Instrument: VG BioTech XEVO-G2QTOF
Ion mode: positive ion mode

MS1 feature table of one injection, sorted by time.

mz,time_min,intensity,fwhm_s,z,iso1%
161.043,0.96,2.8e2,6,-,-
124.039,0.96,2.6e2,5,-,-
204.087,0.96,2.3e2,10,-,-
414.048,0.96,2.0e2,5,-,-
365.120,0.96,1.6e2,5,-,-
306.003,0.96,1.3e2,6,-,-
95.013,0.97,3.9e2,4,-,-
517.007,0.97,2.6e2,8,-,-
335.080,0.97,2.3e2,5,-,-
495.000,0.99,3.4e2,6,-,-
354.106,0.99,2.9e2,6,-,-
162.021,0.99,2.8e2,7,-,-
264.024,0.99,2.7e2,7,-,-
265.012,0.99,2.5e2,5,-,-
129.057,0.99,2.2e2,6,-,-
494.011,0.99,1.5e2,8,-,-
180.048,0.99,1.2e2,4,-,-
561.032,0.99,1.2e2,5,-,-
190.106,0.99,1.0e2,9,-,-
72.081,1.00,3.0e2,4,-,-
157.023,1.00,2.4e2,4,-,-
158.121,1.00,2.0e2,8,-,-
144.129,1.00,1.0e2,8,-,-
605.024,1.02,1.4e2,4,-,-
275.984,1.05,3.3e2,5,-,-
172.060,1.05,1.7e2,5,-,-
333.966,1.06,1.6e2,6,-,-
160.058,1.06,2.0e2,6,-,-
216.968,1.06,2.0e2,7,-,-
143.033,1.07,3.7e2,14,-,-
172.064,1.07,2.1e2,2,-,-
305.023,1.07,1.5e2,4,-,-
334.980,1.07,1.1e2,5,-,-
89.024,1.08,3.2e2,11,-,-
334.970,1.08,2.6e2,8,-,-
285.910,1.08,2.4e2,5,-,-
160.061,1.08,2.4e2,7,-,-
254.980,1.08,1.8e2,4,-,-
176.095,1.09,1.8e2,2,-,-
161.049,1.09,1.4e2,10,-,-
172.097,1.10,3.4e2,13,-,-
225.194,1.10,3.0e2,3,-,-
323.973,1.10,1.7e2,2,-,-
394.983,1.10,1.3e2,3,-,-
102.092,1.10,1.1e2,3,-,-
358.931,1.10,1.1e2,4,-,-
285.904,1.11,1.9e2,8,-,-
123.010,1.11,1.9e2,4,-,-
177.954,1.11,1.6e2,3,-,-
358.939,1.11,1.2e2,3,-,-
405.014,1.12,3.4e2,3,-,-
172.060,1.12,2.7e2,3,-,-
176.090,1.12,1.9e2,2,-,-
134.040,1.12,1.8e2,2,-,-
189.958,1.12,1.6e2,7,-,-
349.993,1.12,1.4e2,2,-,-
388.983,1.12,1.3e2,2,-,-
187.937,1.12,1.3e2,5,-,-
234.950,1.12,1.3e2,4,-,-
324.163,1.12,1.1e2,3,-,-
247.043,1.13,1.9e2,2,-,-
259.962,1.13,1.6e2,3,-,-
198.154,1.13,1.5e2,2,-,-
161.044,1.13,1.2e2,3,-,-
206.956,1.13,1.1e2,5,-,-
150.078,1.13,1.5e2,11,-,-
233.946,1.14,2.6e2,6,-,-
405.001,1.14,2.1e2,3,-,-
202.945,1.14,1.3e2,3,-,-
251.068,1.14,1.2e2,6,-,-
150.055,1.15,2.4e2,7,-,-
380.965,1.15,1.5e2,3,-,-
138.998,1.15,1.3e2,4,-,-
147.076,1.15,1.2e2,3,-,-
143.124,1.15,1.6e2,3,-,-
310.082,1.15,1.5e2,5,-,-
198.145,1.16,3.4e2,4,-,-
158.959,1.16,3.2e2,3,-,-
182.984,1.16,2.2e2,7,-,-
225.198,1.16,2.1e2,4,-,-
141.016,1.16,3.7e2,4,-,-
379.959,1.16,3.2e2,3,-,-
113.963,1.16,3.0e2,7,-,-
130.967,1.16,2.6e2,3,-,-
343.910,1.16,1.9e2,1,-,-
186.112,1.16,1.6e2,1,-,-
172.059,1.16,1.2e2,10,-,-
310.097,1.16,1.2e2,5,-,-
285.918,1.16,1.1e2,5,-,-
128.952,1.17,2.5e2,7,-,-
133.031,1.17,2.0e2,8,-,-
101.026,1.17,1.8e2,5,-,-
141.022,1.17,1.4e2,5,-,-
287.984,1.20,2.9e2,11,-,-
344.921,1.20,2.0e2,8,-,-
299.931,1.20,1.8e2,10,-,-
72.081,1.21,2.8e2,4,-,-
256.080,1.21,2.7e2,7,-,-
381.088,1.21,2.2e2,7,-,-
273.943,1.21,1.2e2,11,-,-
143.030,1.21,1.1e2,5,-,-
124.039,1.22,3.7e2,4,-,-
391.966,1.22,3.3e2,3,-,-
343.916,1.22,2.3e2,5,-,-
451.988,1.22,1.6e2,7,-,-
118.942,1.22,1.4e2,4,-,-
289.984,1.22,1.3e2,10,-,-
202.952,1.24,1.9e2,11,-,-
160.094,1.24,1.7e2,10,-,-
392.974,1.25,1.5e2,7,-,-
395.982,1.27,2.6e2,8,-,-
303.986,1.27,2.0e2,6,-,-
148.032,1.27,2.0e2,8,-,-
875.946,1.27,1.5e2,8,-,-
781.894,1.27,1.0e2,6,-,-
131.024,1.28,2.1e2,8,-,-
347.979,1.28,1.8e2,11,-,-
219.965,1.28,1.3e2,8,-,-
336.942,1.28,1.1e2,11,-,-
176.092,1.32,1.8e2,21,-,-
87.009,1.32,1.7e2,8,-,-
433.978,1.32,1.4e2,18,-,-
160.097,1.32,1.2e2,22,-,-
277.038,1.34,2.4e2,9,-,-
202.948,1.34,1.5e2,6,-,-
348.068,1.34,1.4e2,11,-,-
335.930,1.34,1.4e2,9,-,-
143.035,1.34,1.0e2,8,-,-
174.076,1.35,1.5e2,10,-,-
180.000,1.35,1.2e2,18,-,-
402.906,1.37,1.5e2,16,-,-
187.986,1.38,2.4e2,17,-,-
231.098,1.38,2.3e2,3,-,-
172.011,1.38,2.0e2,7,-,-
874.962,1.38,1.2e2,10,-,-
141.963,1.40,2.0e2,14,-,-
204.018,1.40,1.8e2,12,-,-
187.940,1.40,1.7e2,21,-,-
189.040,1.40,1.5e2,6,-,-
153.128,1.40,1.4e2,12,-,-
231.998,1.40,1.1e2,6,-,-
509.047,1.40,1.1e2,4,-,-
408.033,1.42,2.1e2,19,-,-
190.106,1.42,1.2e2,7,-,-
682.920,1.45,2.6e2,12,-,-
68.997,1.45,2.5e2,18,-,-
269.151,1.45,2.1e2,8,-,-
420.973,1.45,1.6e2,14,-,-
242.142,1.45,1.6e2,10,-,-
87.006,1.45,1.3e2,8,-,-
172.097,1.47,2.9e2,8,-,-
232.988,1.47,2.6e2,14,-,-
874.940,1.47,2.4e2,16,-,-
683.903,1.47,1.1e2,6,-,-
308.020,1.49,3.3e2,8,-,-
682.915,1.49,3.0e2,11,-,-
436.986,1.49,2.4e2,12,-,-
176.024,1.49,1.6e2,11,-,-
148.029,1.49,1.5e2,7,-,-
148.058,1.50,3.6e2,5,-,-
210.061,1.50,3.4e2,12,-,-
144.102,1.50,1.9e2,13,-,-
442.981,1.52,2.2e2,14,-,-
190.077,1.53,1.2e2,5,-,-
123.053,1.55,1.8e2,9,-,-
289.983,1.55,1.2e2,8,-,-
184.983,1.58,1.8e2,6,-,-
263.954,1.59,2.8e2,5,-,-
113.961,1.59,1.2e2,7,-,-
287.983,1.60,2.3e2,5,-,-
202.953,1.61,3.5e2,2,-,-
332.566,1.61,2.0e2,8,-,-
199.149,1.61,1.2e2,3,-,-
161.963,1.62,1.5e2,5,-,-
123.054,1.63,1.6e2,2,-,-
149.931,1.64,1.2e2,5,-,-
171.028,1.64,1.1e2,2,-,-
136.078,1.65,1.2e2,4,-,-
142.118,1.65,1.3e2,3,-,-
128.954,1.66,1.6e2,4,-,-
215.016,1.66,2.3e2,4,-,-
287.981,1.66,1.9e2,6,-,-
292.958,1.66,1.3e2,4,-,-
186.956,1.67,2.9e2,1,-,-
242.980,1.67,1.2e2,3,-,-
228.965,1.67,1.2e2,3,-,-
393.988,1.67,3.7e2,2,-,-
263.963,1.68,1.7e2,2,-,-
175.018,1.68,1.4e2,2,-,-
242.986,1.69,1.6e2,2,-,-
277.036,1.69,1.8e2,2,-,-
149.064,1.69,1.0e2,3,-,-
169.980,1.70,1.4e2,3,-,-
84.043,1.70,1.2e2,4,-,-
228.027,1.70,1.7e2,5,-,-
128.951,1.70,3.5e2,11,-,-
142.120,1.70,1.7e2,4,-,-
230.988,1.73,3.6e2,3,-,-
332.131,1.73,2.3e2,4,-,-
143.952,1.73,1.1e2,4,-,-
